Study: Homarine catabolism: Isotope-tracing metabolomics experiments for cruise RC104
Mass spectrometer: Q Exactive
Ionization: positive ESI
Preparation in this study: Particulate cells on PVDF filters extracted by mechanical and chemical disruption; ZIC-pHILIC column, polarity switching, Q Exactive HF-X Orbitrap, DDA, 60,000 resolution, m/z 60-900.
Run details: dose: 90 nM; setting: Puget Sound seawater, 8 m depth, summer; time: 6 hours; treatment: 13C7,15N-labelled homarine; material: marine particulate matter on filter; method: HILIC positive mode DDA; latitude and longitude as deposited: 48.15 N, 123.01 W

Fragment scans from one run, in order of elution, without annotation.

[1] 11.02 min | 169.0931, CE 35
[74.9315,3]|[75.0762,2]|[89.0424,3]|[104.0742,100]|[105.9961,2]|[122.0846,67]|[124.0065,38]|[136.0509,2]|[151.0827,37]|[151.9786,2]|[169.0932,42]

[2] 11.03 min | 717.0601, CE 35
[71.0377,13]|[73.0348,9]|[88.0642,38]|[90.0612,19]|[177.0435,44]|[179.0406,100]|[181.0376,54]|[183.0349,7]|[196.0669,4]|[232.0442,7]|[234.0407,7]|[283.0503,8]|[285.0467,48]|[287.0437,73]|[289.0406,36]|[291.0379,4]|[338.0499,31]|[340.0470,75]|[342.0442,62]|[344.0415,16]|[395.0467,6]|[448.0515,4]

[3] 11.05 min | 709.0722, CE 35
[71.0379,16]|[88.0642,35]|[90.0613,4]|[105.0906,2]|[124.0406,3]|[135.9524,2]|[177.0436,100]|[179.0406,30]|[194.0712,2]|[218.9735,8]|[230.0472,7]|[232.0442,4]|[283.0500,79]|[285.0471,52]|[336.0532,78]|[338.0503,63]|[389.0570,4]|[391.0532,6]|[444.0583,3]|[550.2137,2]|[628.0910,2]|[647.8212,2]

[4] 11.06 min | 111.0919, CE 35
[70.0658,17]|[111.0919,100]

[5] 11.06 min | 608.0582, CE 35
[69.9616,42]|[76.0815,44]|[90.0612,71]|[174.9167,50]|[177.0440,67]|[179.0406,100]|[188.2119,50]|[272.1957,59]|[283.0524,48]|[283.9756,53]|[286.9326,45]|[287.0450,59]|[342.0439,76]|[432.1429,46]|[443.1281,45]|[450.2198,47]|[510.2661,48]

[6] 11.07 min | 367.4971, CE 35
[50.1797,22]|[50.3734,19]|[50.4841,19]|[58.8117,20]|[63.2547,18]|[75.7188,23]|[75.7763,25]|[79.2014,20]|[90.2089,20]|[97.6835,20]|[114.1227,21]|[204.2134,19]|[218.7039,100]

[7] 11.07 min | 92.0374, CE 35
[52.0190,100]|[53.8924,7]|[57.0288,8]|[65.0267,22]

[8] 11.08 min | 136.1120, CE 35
[121.0889,2]|[136.1122,100]

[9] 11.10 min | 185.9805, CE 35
[59.9944,3]|[62.9487,4]|[84.9962,4]|[103.9749,4]|[116.1072,6]|[119.0304,4]|[121.9853,38]|[124.9943,3]|[138.9989,6]|[139.9956,100]|[144.0501,4]|[145.0010,12]|[154.8587,4]|[163.0116,15]

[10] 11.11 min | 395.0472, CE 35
[67.0504,23]|[165.9808,24]|[219.1265,100]|[311.9428,22]|[322.7111,26]|[325.0406,24]|[379.7230,30]

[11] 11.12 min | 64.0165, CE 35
[52.4110,66]|[54.2742,66]|[56.1388,66]|[58.0970,61]|[64.0189,100]

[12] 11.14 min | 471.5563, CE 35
[58.0048,65]|[58.9337,62]|[67.0377,100]|[80.0021,79]|[297.1584,79]

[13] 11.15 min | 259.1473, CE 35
[72.9091,91]|[104.1075,100]|[105.1108,93]|[148.1664,78]|[157.9233,81]|[189.9420,94]

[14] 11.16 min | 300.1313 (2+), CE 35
[64.3751,2]|[69.8113,2]|[71.2440,2]|[72.8128,2]|[79.4559,2]|[179.7328,2]|[215.3546,12]|[215.3674,6]|[255.0978,5]|[255.1160,3]|[256.1055,6]|[261.1163,4]|[261.6202,2]|[269.6178,3]|[270.6258,3]|[277.1293,3]|[278.0999,13]|[295.1499,2]|[300.1313,100]|[333.1297,3]|[337.7085,2]|[468.5482,3]

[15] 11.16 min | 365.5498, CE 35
[52.9124,79]|[54.9922,67]|[66.9920,77]|[114.9805,64]|[179.0410,87]|[214.0894,100]|[226.9361,80]|[248.1898,78]|[268.1248,73]|[269.1563,82]

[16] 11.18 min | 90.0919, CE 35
[55.0551,39]|[70.0658,2]|[72.0815,19]|[73.0655,100]|[90.0919,36]

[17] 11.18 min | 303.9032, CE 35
[79.8804,79]|[91.0039,68]|[111.1173,100]|[113.0600,72]|[180.9819,81]|[287.1334,88]

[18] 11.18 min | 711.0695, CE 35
[71.0378,18]|[88.0642,43]|[90.0612,7]|[105.0905,5]|[128.9125,3]|[177.0436,100]|[179.0406,73]|[181.0378,9]|[188.0660,3]|[230.0469,8]|[232.0441,9]|[239.1502,3]|[283.0497,52]|[285.0468,76]|[287.0442,17]|[336.0533,44]|[338.0502,87]|[340.0473,36]|[391.0530,11]|[393.0496,4]|[424.8436,3]|[444.0568,5]

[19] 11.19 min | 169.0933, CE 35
[74.9316,2]|[75.0763,4]|[89.0424,4]|[104.0743,100]|[105.9961,2]|[122.0846,63]|[124.0065,20]|[136.0508,2]|[151.0827,36]|[151.9787,1]|[169.0933,43]

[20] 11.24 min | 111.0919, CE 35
[70.0659,16]|[111.0920,100]

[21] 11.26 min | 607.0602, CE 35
[56.0872,8]|[71.0378,19]|[73.0349,10]|[88.0642,61]|[90.0610,15]|[90.0826,8]|[177.0436,77]|[179.0406,100]|[181.0376,39]|[235.2247,9]|[275.6975,8]|[279.0289,9]|[283.0496,20]|[285.0471,76]|[287.0445,50]|[336.0532,18]|[338.0499,55]|[340.0479,86]|[342.0448,25]

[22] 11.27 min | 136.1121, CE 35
[121.0889,2]|[136.1122,100]

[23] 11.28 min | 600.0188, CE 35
[61.9030,16]|[125.1018,15]|[150.1143,16]|[190.9900,18]|[217.0212,100]|[247.0766,15]|[276.7550,15]|[400.0127,16]|[431.0079,18]|[487.6926,17]|[555.1439,16]

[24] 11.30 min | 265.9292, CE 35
[75.9481,67]|[84.0714,63]|[127.0474,74]|[151.0000,70]|[160.1454,76]|[226.9344,100]|[244.9794,76]|[249.1964,92]

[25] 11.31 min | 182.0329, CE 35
[58.9541,7]|[99.9709,2]|[99.9803,9]|[117.9907,68]|[136.0011,100]|[141.0064,11]|[154.0105,2]|[159.0170,20]|[182.0329,1]

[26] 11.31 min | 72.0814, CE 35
[55.0550,18]|[56.0503,1]|[57.0581,5]|[72.0815,100]

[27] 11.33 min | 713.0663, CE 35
[71.0378,18]|[73.0348,7]|[88.0642,44]|[90.0614,14]|[105.0907,6]|[177.0435,100]|[179.0405,93]|[181.0377,20]|[230.0467,6]|[232.0439,7]|[283.0495,35]|[285.0468,91]|[287.0436,45]|[289.0419,4]|[336.0530,30]|[338.0498,92]|[340.0470,70]|[342.0444,16]|[391.0535,5]|[393.0495,14]|[444.0580,6]|[446.0551,4]

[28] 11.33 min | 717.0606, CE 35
[71.0377,15]|[73.0348,9]|[88.0641,38]|[90.0611,22]|[177.0435,41]|[179.0405,100]|[181.0374,55]|[183.0350,7]|[196.9525,3]|[220.8853,6]|[232.0441,7]|[234.0404,4]|[283.0494,7]|[285.0467,50]|[287.0437,72]|[289.0409,37]|[291.0371,4]|[336.0532,4]|[338.0500,32]|[340.0471,78]|[342.0442,57]|[344.0403,14]

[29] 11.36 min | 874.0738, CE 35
[124.0223,19]|[177.0434,50]|[179.0409,56]|[205.2199,22]|[239.1090,20]|[270.8690,22]|[276.1186,21]|[285.0466,44]|[287.0437,55]|[308.7204,23]|[336.0509,52]|[338.0497,73]|[340.0483,100]|[342.0442,24]|[391.0532,24]|[394.0490,23]|[439.1782,22]|[446.0526,53]|[482.0123,24]|[543.2344,23]

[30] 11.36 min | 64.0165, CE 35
[61.8239,100]

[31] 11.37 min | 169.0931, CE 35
[50.9604,4]|[61.9274,3]|[69.9710,4]|[73.0151,4]|[74.9315,29]|[102.0224,5]|[104.0742,31]|[105.9960,10]|[109.9687,4]|[122.0846,17]|[124.0065,100]|[133.9680,15]|[151.0827,13]|[151.9785,22]|[152.1188,5]|[164.0214,4]|[169.0933,11]

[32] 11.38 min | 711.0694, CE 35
[71.0378,14]|[72.8803,3]|[88.0641,43]|[90.0611,13]|[105.0904,4]|[177.0435,100]|[179.0405,66]|[181.0379,5]|[218.9539,13]|[230.0465,6]|[232.0440,6]|[283.0497,51]|[285.0468,72]|[287.0439,17]|[336.0532,46]|[338.0501,94]|[340.0474,32]|[389.0543,3]|[391.0531,5]|[444.0562,3]|[616.1749,3]|[683.9161,3]

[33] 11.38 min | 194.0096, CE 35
[58.0659,29]|[62.0138,9]|[67.9072,9]|[71.0735,12]|[72.0815,100]|[76.0188,10]|[82.0143,11]|[100.0248,16]|[104.8469,8]|[112.0246,23]|[118.0353,14]|[123.0111,32]|[130.0351,73]|[135.0441,92]|[136.0602,11]|[148.0457,16]|[154.0274,10]|[171.0616,29]|[189.0719,35]

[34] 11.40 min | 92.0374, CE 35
[52.0190,100]|[54.9147,7]|[65.0267,14]|[86.8691,7]|[92.0374,17]

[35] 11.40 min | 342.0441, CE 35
[53.9054,79]|[83.0906,100]|[97.8859,90]|[246.2867,100]

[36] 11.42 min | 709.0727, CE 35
[66.9052,3]|[66.9582,3]|[71.0378,17]|[88.0642,48]|[90.0614,4]|[105.0905,4]|[124.0407,4]|[177.0435,100]|[177.8563,3]|[179.0403,26]|[215.1327,33]|[230.0475,5]|[252.7394,3]|[283.0497,79]|[285.0466,52]|[333.4146,3]|[336.0529,71]|[338.0501,63]|[380.2053,3]|[391.0552,3]|[438.3987,3]|[458.6791,3]

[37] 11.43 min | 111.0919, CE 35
[70.0659,16]|[111.0921,100]

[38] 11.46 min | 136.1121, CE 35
[121.0890,2]|[136.1121,100]

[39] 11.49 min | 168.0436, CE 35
[84.0120,7]|[95.0610,3]|[101.0254,3]|[102.0223,78]|[104.0017,3]|[118.0349,4]|[119.0361,3]|[120.0327,63]|[121.9937,9]|[122.0120,30]|[125.0381,8]|[127.0175,5]|[140.0040,13]|[140.0223,16]|[143.0487,8]|[144.0311,4]|[145.0096,25]|[145.0278,100]|[151.1234,3]|[163.0200,33]|[163.0383,31]|[168.0435,16]

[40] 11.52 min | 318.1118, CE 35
[104.1074,18]|[201.0067,3]|[219.0172,10]|[230.0324,13]|[234.0276,5]|[248.0437,41]|[254.0330,21]|[268.0491,10]|[270.0641,20]|[271.9445,5]|[272.0439,12]|[272.0795,13]|[277.0864,5]|[286.0594,7]|[288.0746,17]|[290.0906,73]|[293.0804,3]|[295.0959,69]|[307.9214,3]|[312.9213,5]|[313.1064,100]|[318.1118,17]

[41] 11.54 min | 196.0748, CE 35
[72.0815,14]|[102.0224,11]|[104.0747,5]|[114.0222,8]|[115.0600,5]|[126.1174,5]|[132.0326,35]|[135.9504,6]|[140.0819,15]|[150.0077,5]|[150.0433,7]|[150.9765,10]|[154.9480,20]|[158.8843,5]|[168.9869,7]|[172.9584,100]|[173.0593,21]|[173.9916,5]|[178.0499,9]|[190.9562,17]|[190.9690,19]|[191.0697,22]

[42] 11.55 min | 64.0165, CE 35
[64.0187,100]

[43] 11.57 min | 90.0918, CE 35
[55.0550,42]|[63.9371,3]|[72.0815,27]|[73.0655,100]|[90.0919,41]

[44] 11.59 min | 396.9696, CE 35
[53.8977,19]|[59.0611,22]|[82.9716,20]|[192.9894,80]|[210.9996,40]|[216.0061,100]|[234.0164,45]|[239.0214,48]|[317.8625,22]|[322.0171,30]|[329.9081,28]|[342.8775,20]|[379.7443,29]|[392.0020,21]

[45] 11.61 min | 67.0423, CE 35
[50.4187,68]|[55.9613,64]|[67.0423,100]

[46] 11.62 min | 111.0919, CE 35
[70.0658,16]|[111.0920,100]

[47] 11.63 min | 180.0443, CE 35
[116.9885,6]|[134.9989,100]|[137.0032,1]|[153.0094,99]|[155.0137,1]|[158.0149,34]|[176.0254,54]

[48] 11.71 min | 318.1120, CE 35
[77.0089,2]|[128.0557,3]|[137.9640,2]|[201.0066,7]|[203.9987,2]|[219.0171,8]|[230.0328,13]|[248.0437,39]|[254.0332,23]|[268.0492,8]|[270.0645,19]|[271.0596,2]|[272.0439,17]|[272.0794,14]|[286.0598,4]|[288.0750,16]|[290.0905,71]|[293.0793,3]|[294.9237,3]|[295.0960,70]|[313.1065,100]|[318.1125,16]

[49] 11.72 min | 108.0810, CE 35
[70.0659,2]|[108.0812,100]

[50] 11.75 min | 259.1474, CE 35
[58.9458,3]|[72.9008,5]|[72.9232,3]|[96.1045,4]|[104.1074,10]|[105.1107,14]|[185.0769,5]|[212.9762,100]|[214.0296,12]|[214.0424,44]|[217.1587,7]|[230.9867,4]|[235.9706,4]|[235.9920,85]

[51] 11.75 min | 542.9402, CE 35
[91.1005,21]|[129.1424,25]|[135.1394,26]|[183.0575,26]|[241.2572,23]|[250.9801,100]|[273.9954,37]|[291.9608,71]|[451.5046,26]|[516.8558,26]

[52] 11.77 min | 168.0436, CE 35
[78.0225,5]|[84.0122,4]|[95.0610,2]|[100.0249,3]|[101.0255,3]|[102.0224,80]|[103.0710,2]|[104.0017,3]|[106.8951,2]|[119.0357,3]|[120.0327,63]|[121.9939,11]|[122.0120,31]|[125.0382,6]|[140.0041,13]|[140.0225,16]|[143.0486,6]|[145.0096,27]|[145.0278,100]|[163.0202,26]|[163.0382,32]|[168.0438,15]

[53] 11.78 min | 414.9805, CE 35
[115.8883,28]|[119.0858,66]|[128.0402,21]|[226.9450,22]|[226.9591,34]|[251.9803,100]|[254.9761,31]|[274.9966,32]|[349.1534,24]

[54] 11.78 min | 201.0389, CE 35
[61.0370,11]|[87.8616,11]|[106.8979,11]|[109.0652,11]|[134.9988,16]|[136.9587,26]|[136.9963,53]|[139.9109,10]|[153.0097,13]|[154.9623,60]|[154.9695,75]|[155.0070,74]|[160.0124,82]|[172.9730,100]|[172.9801,24]|[177.9783,48]|[177.9861,16]|[178.0225,94]|[195.9884,93]|[196.0125,29]|[201.0383,16]

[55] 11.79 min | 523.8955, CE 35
[64.0152,17]|[75.8727,14]|[160.9250,15]|[215.0329,83]|[215.0460,100]|[272.2233,17]|[272.9619,63]|[298.9406,18]|[382.7078,15]|[475.1013,18]|[522.1853,17]

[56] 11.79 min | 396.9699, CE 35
[75.9389,25]|[87.0510,26]|[110.9723,20]|[177.8162,20]|[192.9895,100]|[211.0000,83]|[216.0056,44]|[234.0154,67]|[239.0215,31]

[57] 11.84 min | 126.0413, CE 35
[81.9954,10]|[84.9276,10]|[85.0153,15]|[85.0515,32]|[101.0257,45]|[102.0224,100]|[103.0198,13]|[103.0256,94]|[108.0119,40]|[119.0361,52]|[120.0327,86]|[121.0154,37]|[121.0314,11]|[121.0358,59]

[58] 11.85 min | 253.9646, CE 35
[85.1110,4]|[188.9024,4]|[206.1856,5]|[212.9382,68]|[230.9488,100]|[248.9468,52]|[253.9652,19]

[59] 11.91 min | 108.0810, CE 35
[70.0658,2]|[108.0811,100]

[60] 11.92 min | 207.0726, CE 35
[66.9452,17]|[82.9561,15]|[100.0250,45]|[118.0351,29]|[118.8919,16]|[143.0302,100]|[161.0412,48]|[166.0464,24]|[176.1794,17]|[182.0724,17]|[198.9714,45]

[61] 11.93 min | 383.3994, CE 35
[136.0734,30]|[193.1335,52]|[221.8960,33]|[233.8746,34]|[266.9579,100]|[267.9588,40]|[272.9261,36]|[290.9243,64]|[308.9350,43]

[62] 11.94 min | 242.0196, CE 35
[98.8868,3]|[123.1374,4]|[171.1130,4]|[172.9729,4]|[177.9780,4]|[194.9870,20]|[195.9615,5]|[195.9878,100]|[212.9975,18]|[213.9776,5]|[213.9983,90]|[218.0038,6]|[218.9665,39]|[219.0037,44]|[236.0141,7]|[237.0144,35]|[242.0203,10]

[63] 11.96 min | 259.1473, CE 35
[87.9096,4]|[97.0288,7]|[133.1017,4]|[194.9510,6]|[212.9762,100]|[217.1591,8]|[224.1277,4]|[230.9863,6]|[235.9350,4]|[235.9922,84]
